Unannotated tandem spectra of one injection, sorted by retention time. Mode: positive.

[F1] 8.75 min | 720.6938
x=720.694 y=100
x=579.534 y=16
x=59.063 y=9
x=644.635 y=3
x=369.349 y=3
x=184.075 y=2
x=662.624 y=2
x=605.527 y=2
x=718.410 y=1
x=626.612 y=1

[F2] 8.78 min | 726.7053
x=726.701 y=100
x=668.621 y=14
x=59.064 y=12
x=370.358 y=10
x=684.626 y=6
x=708.661 y=6
x=667.487 y=4
x=611.514 y=4
x=668.650 y=3
x=551.509 y=3
x=453.375 y=3
x=195.035 y=3
x=430.349 y=3
x=685.444 y=3

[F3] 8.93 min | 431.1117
x=237.083 y=100
x=195.036 y=78
x=116.968 y=17
x=431.106 y=6
x=134.977 y=4

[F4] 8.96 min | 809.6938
x=749.611 y=100
x=750.572 y=23
x=626.581 y=11
x=184.070 y=6
x=626.523 y=6
x=432.351 y=5
x=433.357 y=5
x=748.610 y=4

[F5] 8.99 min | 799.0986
x=411.046 y=100
x=217.018 y=51
x=605.080 y=31
x=799.110 y=17
x=587.067 y=6
x=587.047 y=5
x=393.033 y=3

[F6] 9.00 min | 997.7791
x=997.784 y=100
x=429.371 y=61
x=445.364 y=26
x=430.379 y=6
x=939.688 y=5
x=504.424 y=4
x=937.669 y=4
x=939.726 y=4
x=935.552 y=3
x=488.428 y=3
x=59.062 y=3
x=979.851 y=3
x=371.051 y=3
x=463.382 y=2

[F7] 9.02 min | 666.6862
x=666.684 y=100
x=369.351 y=19
x=59.063 y=13
x=656.663 y=12
x=648.658 y=11
x=631.568 y=10
x=631.532 y=6
x=313.279 y=5
x=648.633 y=5
x=367.332 y=4
x=606.987 y=3
x=264.269 y=3
x=648.580 y=2
x=608.645 y=2

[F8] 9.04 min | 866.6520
x=672.621 y=100
x=217.018 y=9
x=781.553 y=3
x=807.625 y=3

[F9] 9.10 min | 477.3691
x=59.065 y=100
x=477.366 y=90
x=195.037 y=38
x=460.263 y=29
x=116.967 y=5

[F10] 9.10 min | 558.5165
x=165.090 y=100
x=523.462 y=98
x=313.269 y=60
x=130.158 y=60
x=523.421 y=26
x=475.033 y=25
x=233.177 y=13
x=285.242 y=7
x=117.092 y=6

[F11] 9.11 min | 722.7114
x=722.711 y=100
x=59.063 y=11
x=646.648 y=4
x=705.497 y=3
x=369.354 y=2
x=704.692 y=2
x=607.565 y=1
x=278.287 y=1
x=664.666 y=1
x=720.402 y=1
x=687.606 y=1

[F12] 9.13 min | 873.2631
x=873.266 y=100
x=59.063 y=6
x=184.073 y=5
x=815.686 y=2
x=195.035 y=1
x=576.497 y=1
x=599.494 y=1

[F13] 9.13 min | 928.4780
x=928.479 y=100
x=901.462 y=13
x=870.433 y=3
x=870.398 y=3
x=59.063 y=2
x=843.401 y=2
x=869.633 y=2
x=870.721 y=1
x=831.509 y=1
x=868.601 y=1
x=861.436 y=1
x=843.437 y=1
x=601.520 y=1
x=863.581 y=1

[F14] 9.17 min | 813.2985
x=184.073 y=100
x=813.293 y=18
x=795.658 y=7
x=628.560 y=7
x=59.065 y=4
x=709.636 y=3

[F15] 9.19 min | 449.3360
x=449.334 y=100
x=59.063 y=71
x=255.103 y=13
x=254.996 y=9
x=272.976 y=5
x=116.971 y=4
x=195.045 y=4
x=117.971 y=3
x=195.038 y=3

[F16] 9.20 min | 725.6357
x=725.635 y=100
x=59.063 y=18
x=666.477 y=4
x=542.498 y=3
x=708.647 y=1
x=195.036 y=1
x=665.324 y=1
x=646.650 y=1
x=531.527 y=1
x=60.066 y=1
x=690.645 y=1
x=667.687 y=1
x=664.642 y=1

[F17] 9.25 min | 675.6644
x=640.627 y=100
x=360.352 y=57
x=675.664 y=16
x=658.637 y=4

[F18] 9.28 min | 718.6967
x=718.694 y=100
x=59.063 y=25
x=640.628 y=11
x=60.066 y=3
x=641.632 y=3
x=184.070 y=2
x=716.374 y=1
x=360.362 y=1

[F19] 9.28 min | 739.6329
x=739.624 y=100
x=680.617 y=80
x=681.623 y=14
x=59.063 y=7
x=434.285 y=3

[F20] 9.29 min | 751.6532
x=751.647 y=100
x=59.064 y=13
x=710.390 y=6
x=682.624 y=5
x=370.348 y=2

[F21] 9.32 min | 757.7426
x=757.739 y=100
x=100.113 y=30
x=697.588 y=25
x=337.243 y=8
x=338.245 y=6
x=680.617 y=4
x=355.253 y=2
x=83.087 y=2
x=356.257 y=2
x=696.582 y=1
x=398.302 y=1
x=397.291 y=1
x=184.074 y=1

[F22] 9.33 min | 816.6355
x=756.603 y=100
x=696.580 y=31
x=184.074 y=12
x=337.241 y=10
x=758.566 y=9
x=757.610 y=7

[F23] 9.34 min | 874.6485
x=680.619 y=100
x=874.646 y=90
x=217.018 y=48

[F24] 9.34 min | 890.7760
x=855.738 y=100
x=890.770 y=73
x=599.502 y=22
x=577.517 y=20
x=573.486 y=18
x=261.222 y=7
x=601.516 y=7
x=837.726 y=6
x=591.488 y=5
x=575.502 y=5
x=593.500 y=4
x=873.742 y=4
x=603.529 y=4
x=590.481 y=4

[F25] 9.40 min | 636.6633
x=636.663 y=100
x=618.650 y=32
x=268.301 y=19
x=368.390 y=9
x=286.311 y=5
x=601.521 y=2
x=619.591 y=2

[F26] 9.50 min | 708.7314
x=708.731 y=100
x=369.351 y=25
x=673.589 y=20
x=59.062 y=9
x=690.684 y=6
x=295.228 y=3
x=305.248 y=3
x=367.337 y=3
x=593.535 y=2
x=161.129 y=2
x=691.471 y=2
x=663.561 y=2
x=690.542 y=2
x=435.382 y=1

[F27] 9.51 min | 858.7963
x=547.470 y=100
x=858.793 y=81
x=549.486 y=55
x=575.502 y=44
x=841.687 y=33
x=573.487 y=18
x=195.037 y=14
x=184.074 y=11
x=601.520 y=8
x=571.470 y=5
x=59.063 y=5
x=585.453 y=5
x=775.547 y=4
x=763.492 y=4

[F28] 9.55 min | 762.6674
x=762.661 y=100
x=184.074 y=21
x=575.501 y=16
x=680.617 y=14
x=489.392 y=13
x=603.534 y=12
x=577.515 y=10
x=463.378 y=10
x=465.393 y=8
x=549.486 y=7
x=369.351 y=6
x=491.408 y=5
x=547.468 y=4
x=100.113 y=4

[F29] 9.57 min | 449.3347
x=449.339 y=100
x=59.063 y=99
x=195.036 y=24
x=255.092 y=13
x=197.038 y=5
x=419.320 y=5
x=254.087 y=4

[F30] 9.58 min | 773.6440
x=184.072 y=100
x=111.092 y=21
x=59.064 y=8

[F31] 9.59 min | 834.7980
x=575.500 y=100
x=603.534 y=46
x=834.796 y=42
x=547.468 y=31
x=549.489 y=10
x=561.456 y=7
x=184.070 y=6
x=535.430 y=4
x=59.062 y=3

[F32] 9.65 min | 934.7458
x=934.736 y=100
x=623.500 y=30
x=917.717 y=12
x=625.518 y=8
x=647.497 y=5
x=649.506 y=5
x=589.480 y=5
x=621.483 y=4
x=599.495 y=4
x=339.286 y=2
x=649.547 y=1
x=770.644 y=1
x=59.062 y=1
x=635.457 y=1

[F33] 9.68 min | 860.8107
x=575.503 y=100
x=549.486 y=55
x=573.486 y=49
x=860.813 y=47
x=601.515 y=36
x=843.701 y=17
x=547.470 y=12
x=603.531 y=8
x=587.466 y=6
x=313.273 y=5
x=561.458 y=4
x=545.457 y=4
x=563.468 y=4
x=59.064 y=3

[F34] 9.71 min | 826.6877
x=826.686 y=100
x=603.534 y=52
x=527.407 y=28
x=525.391 y=3
x=529.421 y=2
x=161.132 y=2

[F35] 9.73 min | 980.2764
x=980.270 y=100
x=429.088 y=12
x=503.105 y=12
x=281.050 y=8
x=355.069 y=8
x=786.599 y=5
x=415.041 y=5
x=963.252 y=4
x=341.018 y=4
x=221.084 y=3
x=725.179 y=1
x=963.769 y=1
x=295.093 y=1
x=147.066 y=1

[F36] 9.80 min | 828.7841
x=810.759 y=100
x=573.489 y=64
x=575.502 y=19
x=811.682 y=16
x=530.534 y=15
x=561.489 y=15
x=821.655 y=13
x=507.439 y=13
x=264.268 y=12
x=546.518 y=11
x=548.536 y=9
x=571.458 y=9
x=627.524 y=9
x=645.476 y=7

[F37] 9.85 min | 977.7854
x=977.784 y=100
x=783.633 y=10
x=947.686 y=8
x=892.696 y=6
x=783.664 y=6
x=783.575 y=4
x=59.063 y=3
x=847.658 y=1

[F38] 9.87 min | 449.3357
x=59.063 y=100
x=449.337 y=67
x=195.036 y=25
x=405.062 y=14
x=255.086 y=14
x=196.040 y=10
x=255.190 y=8
x=253.093 y=8
x=116.971 y=6
x=255.004 y=6

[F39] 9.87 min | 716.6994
x=716.701 y=100
x=59.064 y=15
x=369.363 y=5
x=699.516 y=2
x=575.505 y=1
x=411.294 y=1

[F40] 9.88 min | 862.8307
x=575.501 y=100
x=603.531 y=22
x=577.517 y=19
x=862.823 y=13
x=549.483 y=8
x=845.715 y=5
x=589.485 y=4

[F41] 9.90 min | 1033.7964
x=1033.790 y=100
x=797.667 y=18
x=899.695 y=7
x=647.505 y=6
x=938.558 y=6
x=839.667 y=6
x=195.036 y=6
x=948.685 y=5
x=948.719 y=5
x=873.692 y=4
x=59.062 y=2
x=973.665 y=2
x=953.592 y=2
x=836.517 y=2

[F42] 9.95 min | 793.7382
x=520.444 y=100
x=578.520 y=81
x=576.505 y=77
x=496.443 y=69
x=548.474 y=63
x=522.459 y=56
x=519.440 y=49
x=494.429 y=47
x=550.489 y=41
x=495.441 y=41
x=521.454 y=31
x=547.471 y=28
x=577.515 y=27
x=493.422 y=27

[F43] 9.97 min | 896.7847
x=879.728 y=100
x=599.492 y=94
x=598.488 y=61
x=601.507 y=50
x=574.485 y=48
x=575.493 y=40
x=600.502 y=39
x=597.483 y=31
x=625.509 y=17
x=624.499 y=15
x=573.483 y=14
x=596.473 y=11
x=861.720 y=9
x=602.524 y=9

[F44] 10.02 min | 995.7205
x=650.517 y=100
x=195.036 y=59
x=649.516 y=50
x=978.760 y=17
x=648.507 y=13
x=696.503 y=12
x=647.501 y=8
x=849.688 y=6
x=695.496 y=5
x=992.585 y=4
x=875.693 y=3
x=339.287 y=3
x=850.673 y=3
x=116.968 y=3

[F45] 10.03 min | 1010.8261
x=925.719 y=100
x=951.689 y=43
x=849.683 y=30
x=59.064 y=21
x=195.034 y=12
x=950.631 y=8
x=876.713 y=8
x=966.682 y=5
x=599.486 y=4
x=952.748 y=4
x=966.646 y=3
x=850.664 y=3

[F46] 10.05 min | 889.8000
x=578.519 y=100
x=577.516 y=54
x=872.735 y=25
x=576.503 y=8
x=616.496 y=5
x=602.517 y=4
x=575.502 y=4
x=604.534 y=3

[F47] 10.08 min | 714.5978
x=369.351 y=100
x=714.598 y=46
x=367.334 y=16
x=385.351 y=14
x=243.210 y=6
x=147.119 y=4
x=161.132 y=3
x=539.453 y=3

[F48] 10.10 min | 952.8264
x=952.828 y=100
x=100.114 y=7
x=758.569 y=6
x=845.551 y=1
x=603.528 y=1
x=598.482 y=1
x=934.860 y=1
x=917.860 y=1
x=574.486 y=1
x=597.497 y=1
x=863.543 y=1
x=83.089 y=1
x=549.504 y=1
x=949.681 y=1

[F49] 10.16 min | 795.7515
x=522.459 y=100
x=550.489 y=74
x=521.455 y=51
x=524.474 y=47
x=496.443 y=46
x=578.521 y=45
x=549.485 y=33
x=495.439 y=26
x=523.472 y=25
x=577.515 y=16
x=552.504 y=16
x=551.503 y=7

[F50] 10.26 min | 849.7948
x=575.490 y=100
x=576.497 y=97
x=551.492 y=81
x=550.483 y=73
x=577.506 y=68
x=552.493 y=63
x=578.509 y=62
x=574.485 y=42
x=549.475 y=42
x=832.729 y=34
x=604.523 y=30
x=603.523 y=25
x=548.471 y=20
x=602.518 y=12

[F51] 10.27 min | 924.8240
x=907.760 y=100
x=603.524 y=93
x=602.519 y=88
x=625.508 y=57
x=429.373 y=56
x=627.522 y=45
x=576.504 y=38
x=626.519 y=38
x=601.516 y=37
x=624.503 y=37
x=577.508 y=36
x=651.522 y=27
x=605.538 y=24
x=604.536 y=23

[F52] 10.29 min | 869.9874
x=549.479 y=100
x=524.469 y=83
x=571.481 y=76
x=573.492 y=51
x=852.700 y=46
x=852.812 y=46
x=575.502 y=45
x=811.579 y=44
x=604.544 y=43
x=604.534 y=39
x=599.489 y=31
x=578.510 y=30
x=523.471 y=29
x=811.634 y=27

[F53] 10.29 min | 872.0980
x=575.500 y=100
x=599.500 y=80
x=855.737 y=34
x=573.485 y=32
x=601.515 y=20
x=577.516 y=19
x=837.725 y=4
x=263.236 y=4

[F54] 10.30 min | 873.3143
x=575.498 y=100
x=599.499 y=79
x=576.502 y=49
x=600.504 y=43
x=573.484 y=33
x=856.741 y=32
x=855.739 y=23
x=577.515 y=21
x=601.515 y=21
x=574.488 y=20
x=602.519 y=13
x=578.519 y=13
x=263.237 y=5
x=838.731 y=4

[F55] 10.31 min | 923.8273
x=578.519 y=100
x=577.516 y=70
x=650.520 y=42
x=906.758 y=36
x=624.504 y=34
x=576.504 y=23
x=649.515 y=17
x=602.520 y=16
x=623.501 y=15
x=575.500 y=15
x=626.521 y=10
x=601.516 y=10
x=604.536 y=7
x=311.236 y=7

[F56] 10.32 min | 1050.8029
x=195.036 y=100
x=196.039 y=10
x=116.968 y=5

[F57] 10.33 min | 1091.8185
x=237.082 y=100
x=195.036 y=15
x=1091.812 y=7
x=927.750 y=5

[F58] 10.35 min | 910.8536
x=892.844 y=100
x=589.516 y=96
x=893.753 y=50
x=577.514 y=46
x=611.501 y=34
x=563.503 y=29
x=828.713 y=27
x=637.520 y=27
x=623.502 y=27
x=630.620 y=24
x=613.516 y=21
x=612.607 y=19
x=591.534 y=19
x=625.515 y=13

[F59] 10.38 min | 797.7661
x=524.473 y=100
x=552.505 y=57
x=523.469 y=54
x=551.500 y=24

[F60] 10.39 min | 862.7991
x=563.494 y=100
x=565.507 y=90
x=564.504 y=76
x=603.523 y=71
x=562.487 y=62
x=602.519 y=57
x=589.511 y=39
x=577.508 y=39
x=576.504 y=33
x=588.506 y=31
x=845.749 y=22
x=561.485 y=22
x=575.495 y=20
x=591.524 y=16

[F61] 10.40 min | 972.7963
x=972.793 y=100
x=627.534 y=12
x=651.534 y=11
x=671.490 y=5
x=603.538 y=5
x=955.775 y=4
x=341.310 y=3
x=203.180 y=2
x=649.530 y=1
x=625.513 y=1
x=576.519 y=1
x=649.509 y=1
x=311.237 y=1
x=647.489 y=1

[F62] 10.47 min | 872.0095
x=575.504 y=100
x=599.502 y=86
x=551.505 y=22
x=573.482 y=22
x=574.492 y=18
x=855.736 y=16
x=577.517 y=13
x=837.712 y=11
x=601.525 y=11
x=576.496 y=10
x=601.499 y=10
x=813.683 y=8
x=600.505 y=8
x=573.505 y=7

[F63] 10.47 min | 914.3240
x=914.322 y=100
x=610.872 y=53
x=609.865 y=49
x=611.878 y=41
x=612.883 y=24
x=613.890 y=10
x=608.857 y=5

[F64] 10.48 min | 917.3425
x=612.883 y=100
x=917.340 y=82
x=613.890 y=75
x=611.879 y=19
x=614.895 y=12

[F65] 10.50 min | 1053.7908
x=1053.786 y=100
x=195.037 y=88
x=196.041 y=19
x=116.969 y=6
x=197.044 y=3

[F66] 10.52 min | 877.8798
x=578.514 y=100
x=577.509 y=93
x=603.524 y=89
x=604.527 y=81
x=579.523 y=74
x=580.527 y=61
x=576.505 y=48
x=602.521 y=44
x=860.765 y=26
x=575.500 y=12
x=601.516 y=9
x=605.538 y=8
x=606.540 y=7
x=874.968 y=4

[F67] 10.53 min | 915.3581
x=611.877 y=100
x=610.870 y=94
x=612.883 y=62
x=613.888 y=25
x=609.865 y=10
x=59.064 y=7
x=614.891 y=3

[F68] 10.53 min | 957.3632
x=957.360 y=100
x=59.064 y=7
x=100.113 y=2
x=610.880 y=1
x=611.876 y=1
x=612.875 y=1
x=954.287 y=1

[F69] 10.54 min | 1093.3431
x=1093.329 y=100
x=195.036 y=91
x=237.081 y=24
x=116.968 y=4
x=196.040 y=4
x=1028.859 y=3

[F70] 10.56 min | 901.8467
x=602.518 y=100
x=604.534 y=81
x=601.516 y=71
x=884.773 y=52
x=603.531 y=51
x=628.535 y=27
x=600.504 y=27
x=578.519 y=23
x=577.517 y=14
x=599.501 y=14
x=627.531 y=12
x=866.762 y=8
x=576.504 y=7
x=606.550 y=6

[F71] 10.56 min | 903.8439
x=604.530 y=100
x=603.524 y=90
x=602.518 y=57
x=605.539 y=57
x=606.541 y=47
x=886.781 y=45
x=601.510 y=27
x=59.063 y=19
x=630.543 y=14
x=629.541 y=12
x=578.517 y=12
x=579.525 y=11
x=580.527 y=8
x=600.508 y=8

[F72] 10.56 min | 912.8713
x=894.857 y=100
x=591.531 y=58
x=632.628 y=26
x=609.862 y=18
x=895.770 y=16
x=614.622 y=16
x=613.517 y=16
x=608.859 y=15
x=264.268 y=15
x=610.868 y=13
x=625.518 y=13
x=630.615 y=13
x=611.878 y=11
x=565.516 y=9

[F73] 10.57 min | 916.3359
x=916.334 y=100
x=611.877 y=56
x=612.883 y=50
x=613.888 y=20
x=610.872 y=5
x=59.063 y=2
x=614.892 y=2

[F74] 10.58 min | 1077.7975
x=1077.787 y=100
x=195.036 y=79
x=883.753 y=10
x=116.968 y=4

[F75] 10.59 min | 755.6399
x=755.634 y=100
x=369.351 y=58
x=59.064 y=21
x=215.182 y=7
x=259.248 y=6
x=243.209 y=6
x=229.199 y=6
x=697.581 y=5
x=273.258 y=5
x=161.133 y=3
x=257.233 y=3
x=135.119 y=3
x=510.466 y=2

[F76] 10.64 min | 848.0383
x=575.498 y=100
x=549.486 y=71
x=574.486 y=39
x=577.516 y=35
x=551.496 y=34
x=576.501 y=33
x=550.482 y=32
x=830.748 y=16
x=573.485 y=12
x=601.511 y=12
x=548.491 y=10
x=602.545 y=8
x=562.489 y=5
x=551.534 y=5

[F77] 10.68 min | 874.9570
x=575.502 y=100
x=601.518 y=100
x=577.517 y=84
x=857.754 y=13
x=603.531 y=12

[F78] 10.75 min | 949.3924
x=949.399 y=100
x=644.944 y=32
x=645.948 y=18
x=612.885 y=14
x=613.891 y=9
x=907.762 y=4
x=643.931 y=3
x=611.868 y=3
x=907.789 y=1
x=603.542 y=1
x=614.899 y=1

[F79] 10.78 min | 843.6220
x=195.036 y=100
x=843.615 y=22
x=116.968 y=4

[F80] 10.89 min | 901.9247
x=602.519 y=100
x=604.534 y=67
x=601.510 y=61
x=883.771 y=49
x=603.534 y=35
x=602.619 y=30
x=884.783 y=13
x=884.877 y=12
x=627.535 y=10
x=600.500 y=9
x=628.532 y=9
x=599.504 y=8
x=576.510 y=7
x=265.253 y=7

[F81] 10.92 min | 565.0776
x=371.055 y=100
x=195.036 y=27
x=329.008 y=13
x=565.086 y=7
x=310.998 y=6
x=268.949 y=4
x=353.049 y=4

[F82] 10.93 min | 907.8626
x=608.561 y=100
x=607.555 y=87
x=606.545 y=69
x=578.518 y=68
x=634.579 y=64
x=605.538 y=49
x=577.516 y=38
x=633.575 y=32
x=604.535 y=19
x=579.524 y=10
x=580.526 y=7
x=890.813 y=6
x=603.531 y=5
x=632.565 y=5

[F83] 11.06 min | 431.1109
x=237.083 y=100
x=195.036 y=69
x=116.968 y=16
x=431.112 y=9
x=134.979 y=3

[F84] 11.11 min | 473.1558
x=237.082 y=100
x=195.036 y=65
x=473.158 y=18
x=116.969 y=12
x=279.095 y=8
x=134.980 y=4

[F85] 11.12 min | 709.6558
x=709.656 y=100
x=59.063 y=45
x=369.352 y=6
x=594.509 y=4
x=195.038 y=1
x=674.537 y=1

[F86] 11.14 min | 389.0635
x=195.036 y=100
x=116.968 y=28
x=371.053 y=20
x=389.066 y=8
x=134.979 y=4

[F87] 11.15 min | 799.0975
x=411.044 y=100
x=217.018 y=53
x=605.074 y=33
x=799.089 y=19
x=587.061 y=6

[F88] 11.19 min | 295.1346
x=237.083 y=100
x=195.036 y=98
x=116.969 y=52
x=134.979 y=7
x=295.135 y=4

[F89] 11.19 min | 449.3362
x=449.336 y=100
x=59.063 y=58
x=195.034 y=13
x=368.330 y=10
x=238.996 y=8
x=197.041 y=5
x=389.223 y=4
x=255.189 y=3
x=116.968 y=2
x=81.069 y=2

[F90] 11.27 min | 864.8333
x=591.568 y=100
x=864.829 y=73
x=565.549 y=67
x=577.517 y=17
x=563.538 y=15
x=847.805 y=14
x=593.586 y=6
x=806.562 y=4
x=579.530 y=4
x=619.606 y=4
x=605.548 y=3

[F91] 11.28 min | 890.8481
x=890.845 y=100
x=591.566 y=83
x=617.583 y=48
x=593.584 y=23
x=603.529 y=12
x=873.824 y=11
x=619.599 y=10
x=589.553 y=8
x=575.505 y=7
x=645.606 y=7
x=577.512 y=4
x=563.538 y=4
x=605.546 y=3

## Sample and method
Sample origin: Homo sapiens
Study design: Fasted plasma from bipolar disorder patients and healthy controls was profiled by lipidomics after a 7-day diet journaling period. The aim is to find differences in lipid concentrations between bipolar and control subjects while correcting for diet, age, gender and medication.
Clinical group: healthy control
Method: positive mode QTOF
Material: fasted plasma
Title: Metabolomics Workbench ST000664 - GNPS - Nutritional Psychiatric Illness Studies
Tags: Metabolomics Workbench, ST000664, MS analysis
